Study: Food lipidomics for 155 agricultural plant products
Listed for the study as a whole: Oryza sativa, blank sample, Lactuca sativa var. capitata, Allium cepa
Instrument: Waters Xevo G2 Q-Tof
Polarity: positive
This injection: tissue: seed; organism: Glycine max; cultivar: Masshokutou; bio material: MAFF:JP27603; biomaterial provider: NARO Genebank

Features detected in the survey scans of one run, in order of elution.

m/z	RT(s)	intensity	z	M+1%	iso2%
279.233	106	1.2e3	-	-	-
294.198	106	8.2e2	-	-	-
188.959	106	1.6e3	-	-	-
171.102	106	1.3e3	-	-	-
526.435	106	8.2e2	-	-	-
285.162	106	8.0e2	-	-	-
223.133	106	7.0e2	-	-	-
225.154	106	6.6e2	-	-	-
277.179	106	6.4e2	-	-	-
283.267	106	6.3e2	-	-	-
297.245	107	1.9e3	-	-	-
289.237	107	1.8e3	-	-	-
195.130	107	1.3e3	-	-	-
253.144	107	1.0e3	-	-	-
239.131	107	8.0e2	-	-	-
239.163	107	7.6e2	-	-	-
304.171	107	6.9e2	-	-	-
227.125	107	2.3e3	1	17	-
195.136	107	1.0e3	-	-	-
195.104	107	8.0e2	-	-	-
133.103	107	5.9e2	-	-	-
279.232	107	1.6e3	-	-	-
246.176	107	7.3e2	-	-	-
280.159	107	6.4e2	-	-	-
199.098	107	6.3e2	-	-	-
139.052	108	1.2e3	-	-	-
241.147	108	9.8e2	-	-	-
658.509	108	6.3e2	-	-	-
298.252	108	8.2e2	-	-	-
151.096	108	7.4e2	-	-	-
155.111	108	1.3e3	-	-	-
304.177	108	9.9e2	-	-	-
197.156	108	6.7e2	-	-	-
311.290	108	1.4e3	-	-	-
226.186	108	6.9e2	-	-	-
271.157	108	6.7e2	-	-	-
213.115	109	1.2e3	-	-	-
239.125	109	9.0e2	-	-	-
193.121	109	8.9e2	-	-	-
225.115	109	8.9e2	-	-	-
